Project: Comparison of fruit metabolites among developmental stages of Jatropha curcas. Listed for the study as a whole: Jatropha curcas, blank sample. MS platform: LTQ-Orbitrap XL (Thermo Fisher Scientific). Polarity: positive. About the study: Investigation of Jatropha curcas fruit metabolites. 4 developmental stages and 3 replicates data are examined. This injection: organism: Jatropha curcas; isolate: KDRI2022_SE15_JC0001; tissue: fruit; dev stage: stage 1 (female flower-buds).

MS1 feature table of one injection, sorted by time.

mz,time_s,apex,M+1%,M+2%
348.070,724,7.9e5,-,-
233.149,724,3.1e5,-,-
532.187,724,1.4e5,19,-
698.250,724,9.6e4,-,-
696.234,724,8.3e4,-,-
514.155,724,8.3e4,-,-
288.155,724,8.0e4,-,-
165.055,726,8.3e5,11,-
357.165,726,5.0e5,13,-
136.076,726,2.7e5,-,-
182.077,726,1.9e5,-,-
446.152,726,1.5e5,-,-
182.085,726,1.4e5,-,-
209.126,726,1.2e5,-,-
348.176,726,8.9e4,-,-
676.208,726,8.9e4,37,-
246.145,728,1.3e5,-,-
149.081,728,9.1e4,-,-
200.121,728,8.9e4,-,-
304.187,729,1.5e5,-,-
300.108,729,1.5e5,-,-
452.086,731,2.8e5,18,-
593.255,731,9.0e4,30,-
132.104,733,6.8e5,11,28
130.086,733,2.9e5,-,-
221.150,733,2.6e5,10,-
648.271,733,2.0e5,25,-
464.176,733,1.8e5,-,-
132.106,733,1.5e5,-,-
517.203,733,1.3e5,-,-
198.074,733,1.2e5,-,-
351.176,733,1.0e5,-,-
414.358,733,9.6e4,-,-
229.118,733,8.0e4,-,-
206.102,734,5.2e5,11,-
315.071,734,2.9e5,15,-
260.160,734,1.4e5,-,-
333.081,734,1.2e5,-,-
236.113,734,9.7e4,-,-
127.039,736,2.7e5,-,-
288.203,736,1.9e5,-,-
132.066,736,1.5e5,-,-
164.074,736,1.2e5,-,-
205.061,736,1.0e5,-,-
290.171,736,1.0e5,-,-
121.602,736,9.8e4,-,-
132.109,736,8.2e4,-,-
245.149,738,1.1e5,-,-
626.229,738,1.0e5,-,-
163.060,739,5.0e5,8,-
512.161,739,4.1e5,25,-
233.023,739,3.5e5,-,-
349.071,739,1.4e5,-,-
666.245,739,9.1e4,-,-
263.160,739,9.0e4,-,-
819.415,739,8.3e4,-,-
649.218,741,9.8e4,-,-
228.008,743,2.0e5,-,-
472.112,743,1.9e5,31,-
268.089,743,1.1e5,-,-
269.101,745,6.9e5,-,-
136.061,745,4.5e5,-,-
136.062,745,3.2e5,-,-
220.081,745,1.5e5,-,-
253.128,746,6.0e5,9,-
270.154,746,4.5e5,8,-
268.111,746,2.0e5,-,-
350.661,748,2.5e5,43,-
237.087,748,1.7e5,-,-
304.150,748,1.3e5,-,-
318.166,748,1.3e5,15,-
139.050,748,1.2e5,-,-
207.086,748,1.1e5,-,-
174.118,748,8.2e4,-,-
353.155,750,1.9e5,-,-
223.058,750,8.5e4,-,-
358.170,752,2.3e5,17,-
384.098,752,1.8e5,-,-
269.081,752,1.3e5,-,-
179.091,752,1.2e5,-,-
230.642,752,1.2e5,-,-
250.050,752,1.1e5,-,-
541.281,752,1.1e5,-,-
235.081,752,1.0e5,-,-
161.081,752,9.2e4,-,-
149.081,754,4.1e5,-,-
131.070,754,2.1e5,-,-
306.166,754,1.7e5,-,-
254.102,754,1.4e5,29,-
534.109,754,1.2e5,21,-
605.235,754,1.1e5,59,-
346.161,754,8.0e4,-,-
191.103,756,6.0e5,6,-
328.160,756,5.9e5,12,-
261.144,756,4.9e5,9,-
186.076,756,3.8e5,-,-
224.055,756,2.6e5,10,-
171.028,756,2.3e5,-,-
311.133,756,2.1e5,-,-
311.124,756,1.6e5,-,-
